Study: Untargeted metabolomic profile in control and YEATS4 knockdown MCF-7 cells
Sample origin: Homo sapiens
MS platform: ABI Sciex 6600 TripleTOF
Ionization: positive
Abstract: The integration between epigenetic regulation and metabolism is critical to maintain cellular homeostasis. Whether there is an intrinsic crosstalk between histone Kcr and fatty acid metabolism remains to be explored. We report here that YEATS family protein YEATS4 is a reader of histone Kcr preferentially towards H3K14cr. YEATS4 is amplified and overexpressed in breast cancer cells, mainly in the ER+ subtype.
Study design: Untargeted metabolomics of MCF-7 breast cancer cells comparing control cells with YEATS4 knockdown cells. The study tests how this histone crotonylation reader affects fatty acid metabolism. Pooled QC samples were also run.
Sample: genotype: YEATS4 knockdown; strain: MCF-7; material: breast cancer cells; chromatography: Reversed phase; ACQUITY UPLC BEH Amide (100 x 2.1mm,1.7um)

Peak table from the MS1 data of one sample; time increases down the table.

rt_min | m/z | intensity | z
0.62 | 865.537 | 4.8e3 | -
0.62 | 372.362 | 4.6e3 | -
0.62 | 847.581 | 4.2e3 | -
0.62 | 336.082 | 3.2e3 | -
0.62 | 897.603 | 2.6e3 | -
0.62 | 902.588 | 1.7e3 | -
0.63 | 819.551 | 1.5e4 | 1
0.63 | 365.318 | 1.5e4 | 1
0.63 | 512.436 | 1.3e4 | -
0.63 | 122.099 | 1.2e4 | -
0.63 | 836.578 | 9.5e3 | 1
0.63 | 878.590 | 7.6e3 | 1
0.63 | 649.548 | 6.9e3 | 1
0.63 | 72.082 | 6.5e3 | -
0.63 | 841.532 | 5.4e3 | 1
0.63 | 353.319 | 4.5e3 | -
0.63 | 367.335 | 4.5e3 | -
0.63 | 894.583 | 4.4e3 | -
0.63 | 876.578 | 3.7e3 | -
0.63 | 956.630 | 3.4e3 | -
0.63 | 825.539 | 3.4e3 | 1
0.63 | 827.557 | 2.6e3 | -
0.63 | 893.571 | 2.4e3 | -
0.63 | 834.563 | 2.3e3 | -
0.63 | 829.569 | 1.9e3 | -
0.64 | 359.273 | 1.5e4 | 1
0.64 | 415.338 | 9.2e3 | -
0.64 | 815.518 | 8.7e3 | 1
0.64 | 831.531 | 8.1e3 | 1
0.64 | 294.254 | 6.2e3 | -
0.64 | 812.572 | 6.2e3 | 1
0.64 | 801.539 | 5.5e3 | 1
0.64 | 817.536 | 5.4e3 | 1
0.64 | 327.301 | 2.6e3 | -
0.64 | 351.303 | 2.0e3 | -
0.65 | 556.464 | 1.4e4 | -
0.65 | 335.271 | 1.3e4 | -
0.65 | 775.525 | 9.7e3 | 1
0.65 | 785.546 | 9.4e3 | 1
0.65 | 777.539 | 4.9e3 | 1
0.65 | 796.554 | 4.7e3 | -
0.65 | 797.565 | 4.4e3 | -
0.65 | 67.056 | 3.8e3 | -
0.65 | 184.066 | 3.7e3 | -
0.65 | 783.529 | 2.3e3 | -
0.65 | 779.549 | 2.1e3 | -
0.66 | 485.376 | 1.4e4 | 1
0.66 | 614.508 | 9.3e3 | -
0.66 | 283.238 | 7.0e3 | -
0.66 | 769.532 | 6.0e3 | -
0.66 | 747.549 | 4.9e3 | -
0.66 | 757.512 | 3.9e3 | 1
0.66 | 159.096 | 3.0e3 | -
0.66 | 773.566 | 2.6e3 | 1
0.66 | 241.090 | 1.6e3 | -
0.67 | 388.301 | 1.3e4 | -
0.67 | 243.193 | 1.1e4 | -
0.67 | 107.052 | 1.0e4 | -
0.67 | 559.462 | 7.7e3 | -
0.67 | 368.331 | 4.2e3 | -
0.67 | 739.551 | 2.0e3 | -
0.67 | 709.518 | 1.7e3 | -
0.69 | 229.040 | 1.5e4 | -
0.69 | 353.062 | 1.1e4 | -
0.69 | 378.280 | 9.1e3 | -
0.69 | 658.537 | 7.9e3 | -
0.69 | 286.284 | 7.2e3 | -
0.69 | 371.330 | 3.7e3 | -
0.69 | 423.376 | 2.7e3 | -
0.69 | 268.239 | 2.3e3 | -
0.69 | 124.090 | 1.9e3 | -
0.69 | 397.323 | 1.8e3 | -
0.69 | 145.081 | 1.7e3 | -
0.70 | 175.092 | 1.3e4 | -
0.70 | 356.293 | 1.3e4 | 1
0.70 | 360.269 | 1.1e4 | -
0.70 | 428.328 | 9.4e3 | -
0.70 | 132.048 | 6.7e3 | -
0.70 | 157.080 | 6.4e3 | -
0.70 | 664.487 | 5.8e3 | -
0.70 | 302.278 | 5.1e3 | -
0.70 | 238.187 | 3.8e3 | -
0.70 | 663.480 | 3.5e3 | -
0.70 | 431.330 | 2.7e3 | -
0.70 | 223.986 | 2.4e3 | -
0.70 | 686.230 | 2.0e3 | -
0.70 | 292.238 | 1.9e3 | -
0.70 | 263.247 | 1.8e3 | -
0.70 | 613.210 | 1.6e3 | -
0.70 | 698.551 | 1.6e3 | -
0.70 | 323.272 | 1.6e3 | -
0.70 | 447.362 | 1.6e3 | -
0.71 | 298.285 | 1.1e4 | -
0.71 | 201.203 | 9.3e3 | -
0.71 | 183.097 | 7.6e3 | -
0.71 | 167.040 | 6.6e3 | -
0.71 | 283.130 | 6.1e3 | -
0.71 | 336.267 | 5.2e3 | -
0.71 | 280.276 | 4.4e3 | -
0.71 | 250.997 | 4.1e3 | -
0.71 | 156.144 | 3.9e3 | -
0.71 | 673.545 | 3.2e3 | -
0.71 | 150.031 | 2.9e3 | -
0.71 | 515.434 | 2.3e3 | -
0.71 | 119.039 | 2.1e3 | -
0.71 | 334.251 | 2.1e3 | -
0.71 | 268.113 | 1.9e3 | -
0.71 | 117.095 | 1.7e3 | -
0.72 | 381.326 | 1.4e4 | -
0.72 | 221.172 | 1.3e4 | -
0.72 | 123.059 | 1.1e4 | -
0.72 | 671.533 | 7.7e3 | -
0.72 | 695.531 | 6.6e3 | 1
0.72 | 724.541 | 5.1e3 | -
0.72 | 86.098 | 4.0e3 | -
0.72 | 88.077 | 3.9e3 | -
0.72 | 174.084 | 3.5e3 | -
0.72 | 647.529 | 3.1e3 | -
0.72 | 247.103 | 1.8e3 | -
0.73 | 599.528 | 1.4e4 | 1
0.73 | 597.513 | 1.1e4 | 1
0.73 | 180.108 | 1.1e4 | -
0.73 | 651.559 | 8.8e3 | 1
0.73 | 621.514 | 8.3e3 | 1
0.73 | 310.214 | 6.9e3 | -
0.73 | 417.353 | 4.5e3 | -
0.73 | 797.566 | 4.3e3 | -
0.73 | 91.056 | 3.4e3 | -
0.73 | 284.233 | 2.3e3 | -
0.73 | 166.092 | 1.6e3 | -
0.74 | 573.510 | 1.6e4 | -
0.74 | 314.140 | 1.5e4 | -
0.74 | 764.576 | 6.9e3 | -
0.74 | 771.546 | 6.6e3 | 1
0.74 | 146.064 | 5.9e3 | -
0.74 | 519.460 | 5.7e3 | -
0.74 | 602.548 | 5.4e3 | -
0.74 | 100.078 | 4.5e3 | -
0.74 | 561.510 | 4.1e3 | -
0.74 | 736.545 | 3.6e3 | -
0.74 | 281.257 | 2.9e3 | -
0.74 | 72.082 | 2.3e3 | -
0.76 | 81.047 | 6.9e3 | -
0.77 | 399.338 | 1.5e4 | -
0.77 | 233.158 | 1.1e4 | -
0.77 | 208.178 | 1.1e4 | -
0.77 | 158.065 | 7.5e3 | -
0.77 | 84.046 | 4.2e3 | -
0.78 | 134.084 | 1.1e4 | -
0.78 | 116.074 | 8.7e3 | -
0.80 | 802.570 | 1.3e4 | 1
0.80 | 797.621 | 9.6e3 | -
0.80 | 813.655 | 9.6e3 | 1
0.80 | 737.525 | 7.6e3 | -
0.80 | 230.256 | 5.3e3 | -
0.80 | 272.267 | 4.5e3 | -
0.80 | 712.524 | 4.5e3 | -
0.80 | 824.649 | 4.2e3 | -
0.80 | 853.593 | 3.8e3 | -
0.80 | 839.665 | 3.8e3 | -
0.80 | 799.634 | 3.1e3 | -
0.80 | 850.663 | 3.0e3 | -
0.80 | 940.719 | 2.0e3 | -
0.80 | 650.554 | 2.0e3 | -
0.80 | 937.688 | 2.0e3 | -
0.80 | 118.068 | 1.6e3 | -
0.80 | 892.714 | 1.6e3 | -
0.81 | 742.568 | 1.2e4 | 1
0.81 | 812.643 | 1.1e4 | -
0.81 | 777.557 | 2.8e3 | -
0.81 | 750.533 | 2.7e3 | -
0.81 | 847.639 | 2.5e3 | -
0.81 | 534.492 | 2.0e3 | -
0.81 | 915.698 | 2.0e3 | -
0.81 | 778.181 | 1.6e3 | -
0.82 | 688.520 | 1.1e4 | 1
0.82 | 714.538 | 5.5e3 | -
0.82 | 879.609 | 3.5e3 | -
0.82 | 776.555 | 3.2e3 | -
0.82 | 265.119 | 2.2e3 | -
0.82 | 470.399 | 2.0e3 | 1
0.82 | 648.452 | 1.6e3 | -
0.82 | 867.612 | 1.6e3 | -
0.85 | 726.533 | 1.0e4 | 1
0.85 | 169.139 | 4.4e3 | -
0.85 | 803.585 | 2.1e3 | -
0.85 | 702.384 | 2.0e3 | 1
0.85 | 280.106 | 1.6e3 | -
0.86 | 96.047 | 7.9e3 | -
0.86 | 105.047 | 4.9e3 | -
0.86 | 498.327 | 1.8e3 | 1
0.86 | 230.100 | 1.6e3 | -
0.87 | 106.031 | 6.8e3 | -
0.87 | 122.689 | 6.8e3 | -
0.87 | 693.560 | 6.1e3 | -
0.87 | 83.012 | 3.0e3 | -
0.88 | 302.280 | 1.7e3 | -
0.89 | 195.129 | 5.0e3 | -
0.90 | 286.320 | 4.2e3 | -
0.90 | 171.153 | 1.8e3 | -
0.90 | 223.104 | 1.7e3 | -
0.91 | 536.186 | 7.4e3 | -
0.91 | 611.213 | 2.9e3 | -
0.91 | 758.253 | 1.7e3 | -
0.92 | 218.219 | 9.5e3 | 1
0.93 | 108.058 | 1.0e4 | 1
0.93 | 298.285 | 5.9e3 | 1
0.93 | 663.480 | 2.8e3 | -
0.94 | 280.273 | 4.9e3 | 1
0.95 | 610.208 | 4.6e3 | -
0.95 | 262.246 | 2.7e3 | 1
0.96 | 79.023 | 3.0e3 | -
0.98 | 239.157 | 6.4e3 | -
0.98 | 147.085 | 1.7e3 | -
0.99 | 206.096 | 1.8e3 | -
1.00 | 886.664 | 1.6e3 | -
1.01 | 272.269 | 2.4e3 | -
1.02 | 258.230 | 9.8e3 | 1
1.02 | 254.257 | 2.5e3 | -
1.03 | 276.242 | 5.9e3 | 1
1.07 | 283.185 | 6.1e3 | -
1.08 | 206.145 | 3.8e3 | -
1.08 | 300.212 | 2.9e3 | -
1.08 | 677.524 | 1.7e3 | -
1.08 | 211.104 | 1.6e3 | -
1.09 | 107.052 | 2.9e3 | -
1.09 | 102.058 | 1.8e3 | 1
1.09 | 211.106 | 1.6e3 | -
1.12 | 256.271 | 1.7e3 | -
1.13 | 120.068 | 4.4e3 | -
1.13 | 258.169 | 4.0e3 | -
1.13 | 227.182 | 1.9e3 | -
1.14 | 318.312 | 8.5e3 | 1
1.15 | 538.188 | 1.9e3 | -
1.16 | 244.272 | 2.8e3 | 1
1.18 | 70.067 | 1.5e4 | 1
1.18 | 344.241 | 5.3e3 | -
1.19 | 327.213 | 2.6e3 | -
1.22 | 355.076 | 6.2e3 | 1
1.23 | 242.292 | 2.5e3 | 1
1.25 | 296.146 | 2.6e3 | 1
1.32 | 214.260 | 5.4e3 | 1
1.33 | 218.219 | 1.8e3 | -
1.34 | 163.128 | 6.2e3 | -
1.34 | 625.547 | 1.8e3 | -
1.35 | 211.115 | 3.7e3 | 1
1.36 | 793.589 | 4.3e3 | -
1.36 | 144.085 | 1.6e3 | -
1.36 | 119.038 | 1.6e3 | -
1.39 | 385.288 | 3.3e3 | -
1.39 | 314.104 | 1.8e3 | 1
1.43 | 88.078 | 2.5e3 | -
1.43 | 623.526 | 1.7e3 | -
1.44 | 764.555 | 1.5e4 | -
1.45 | 253.117 | 1.8e3 | -
1.47 | 768.584 | 1.3e4 | 1
1.47 | 147.081 | 4.1e3 | -
1.47 | 763.543 | 3.6e3 | -
1.47 | 327.215 | 2.6e3 | -
1.47 | 557.309 | 2.0e3 | -
1.47 | 800.648 | 1.9e3 | -
1.48 | 749.612 | 2.9e3 | -
1.48 | 309.149 | 2.2e3 | -
1.48 | 102.057 | 1.8e3 | -
1.48 | 664.517 | 1.6e3 | -
1.49 | 765.558 | 7.8e3 | -
1.50 | 72.082 | 1.6e3 | -
1.51 | 135.059 | 7.6e3 | -
1.51 | 272.305 | 3.5e3 | -
1.51 | 770.600 | 1.0e4 | -
1.51 | 107.063 | 7.2e3 | -
1.51 | 789.644 | 4.2e3 | -
1.51 | 476.325 | 3.6e3 | -
1.53 | 251.105 | 3.3e3 | -
1.54 | 736.522 | 8.1e3 | 1
1.54 | 829.602 | 1.8e3 | -
1.54 | 302.316 | 2.5e3 | 1
1.54 | 154.073 | 2.0e3 | -
1.55 | 740.551 | 9.7e3 | 1
1.55 | 258.167 | 2.7e3 | 1
1.55 | 597.511 | 2.1e3 | -
1.56 | 388.269 | 6.0e3 | -
1.57 | 258.170 | 2.9e3 | 1
1.58 | 300.300 | 3.1e3 | -
1.58 | 813.608 | 1.6e3 | -
1.59 | 339.302 | 6.0e3 | -
1.59 | 756.269 | 2.9e3 | 1
1.59 | 389.271 | 1.7e3 | 1
1.60 | 144.069 | 1.3e4 | -
1.60 | 771.604 | 5.8e3 | -
1.60 | 775.634 | 4.8e3 | -
1.60 | 282.289 | 3.2e3 | 1
1.61 | 161.097 | 6.0e3 | -
1.61 | 650.501 | 2.1e3 | -
1.61 | 204.111 | 2.1e3 | -
1.63 | 742.568 | 7.5e3 | -
1.63 | 84.047 | 4.2e3 | -
1.64 | 74.062 | 1.4e4 | 1
1.64 | 796.559 | 2.4e3 | -
1.64 | 237.204 | 1.7e3 | -
1.66 | 758.258 | 1.6e3 | -
1.67 | 86.062 | 1.7e3 | -
1.69 | 432.296 | 7.4e3 | -
1.69 | 743.572 | 4.0e3 | -
1.69 | 730.331 | 3.7e3 | -
1.69 | 61.041 | 2.7e3 | -
1.70 | 575.527 | 2.8e3 | -
1.70 | 729.322 | 2.4e3 | -
1.70 | 327.024 | 2.3e3 | -
1.70 | 819.583 | 1.7e3 | -
1.70 | 750.540 | 1.6e3 | 2
1.70 | 309.150 | 1.6e3 | -
1.71 | 304.296 | 2.4e3 | -
1.71 | 340.307 | 1.9e3 | -
1.72 | 246.161 | 1.6e4 | -
1.72 | 801.569 | 1.9e3 | -
1.73 | 729.555 | 1.0e4 | -
1.73 | 122.063 | 3.7e3 | -
1.73 | 202.187 | 3.1e3 | -
1.73 | 83.062 | 2.7e3 | -
1.74 | 538.185 | 3.5e3 | -
1.75 | 247.165 | 3.5e3 | -
1.75 | 728.322 | 3.3e3 | -
1.75 | 254.219 | 1.7e3 | -
1.76 | 169.074 | 4.1e3 | -
1.77 | 170.077 | 3.5e3 | -
1.77 | 712.520 | 3.1e3 | -
1.78 | 476.325 | 6.1e3 | 1
1.78 | 285.110 | 2.8e3 | -
1.78 | 724.524 | 2.5e3 | -
1.78 | 219.104 | 2.2e3 | -
1.78 | 299.363 | 1.6e3 | -
1.79 | 267.155 | 6.9e3 | -
1.79 | 742.508 | 5.6e3 | -
1.79 | 253.118 | 3.4e3 | -
1.79 | 326.394 | 1.8e3 | -
1.80 | 725.521 | 2.4e3 | -
1.80 | 758.250 | 2.1e3 | -
1.81 | 205.093 | 1.1e4 | -
1.81 | 664.519 | 8.8e3 | -
1.81 | 822.600 | 2.4e3 | -
1.81 | 313.285 | 2.1e3 | -
1.81 | 713.525 | 1.9e3 | -
1.81 | 557.309 | 1.8e3 | -
1.81 | 686.225 | 1.7e3 | -
1.81 | 682.548 | 1.7e3 | -
1.81 | 549.508 | 1.7e3 | -
1.82 | 714.535 | 7.6e3 | 1
1.82 | 674.502 | 3.5e3 | -
1.82 | 173.077 | 3.2e3 | -
1.82 | 724.514 | 2.7e3 | -
1.82 | 547.493 | 2.6e3 | -
1.82 | 790.593 | 2.1e3 | -
1.82 | 327.021 | 1.7e3 | -
1.82 | 95.063 | 1.6e3 | -
1.83 | 310.213 | 4.4e3 | -
1.83 | 684.231 | 2.8e3 | -
1.83 | 710.505 | 2.4e3 | 1
1.83 | 763.631 | 1.7e3 | -
1.84 | 663.504 | 2.4e3 | -
1.84 | 699.513 | 2.2e3 | -
1.85 | 332.344 | 4.0e3 | -
1.85 | 368.439 | 2.0e3 | -
1.86 | 520.353 | 4.0e3 | 1
1.86 | 116.073 | 2.5e3 | -
1.86 | 675.507 | 1.6e3 | -
1.87 | 167.087 | 6.8e3 | -
1.87 | 662.502 | 5.0e3 | -
1.87 | 107.052 | 4.4e3 | -
1.87 | 665.522 | 3.4e3 | -
1.87 | 698.502 | 3.0e3 | 1
1.87 | 206.097 | 1.9e3 | -
1.87 | 252.118 | 1.9e3 | -
1.87 | 539.298 | 1.6e3 | 1
1.89 | 700.518 | 1.6e4 | 1
1.89 | 298.358 | 6.9e3 | -
1.89 | 311.270 | 3.0e3 | -
1.89 | 299.357 | 1.9e3 | -
1.89 | 360.190 | 1.9e3 | 1
1.89 | 652.507 | 1.7e3 | -
1.89 | 160.048 | 1.6e3 | -
1.90 | 312.374 | 4.0e3 | -
1.91 | 764.569 | 2.9e3 | -
1.91 | 378.201 | 2.8e3 | -
1.91 | 316.296 | 2.3e3 | 1
1.91 | 119.039 | 1.9e3 | -
1.91 | 265.013 | 1.8e3 | -
1.91 | 280.172 | 1.7e3 | -
1.92 | 650.502 | 1.5e4 | 1
1.92 | 648.488 | 2.5e3 | 1
1.92 | 83.012 | 2.3e3 | -
1.92 | 802.631 | 2.1e3 | 1
1.92 | 796.580 | 1.9e3 | -
1.92 | 800.611 | 1.6e3 | 1
1.93 | 284.342 | 7.4e3 | 1
1.95 | 132.048 | 3.6e3 | -
1.96 | 256.310 | 9.4e3 | 1
1.96 | 475.301 | 2.2e3 | 1
1.97 | 493.312 | 3.4e3 | 1
1.97 | 564.382 | 3.1e3 | -
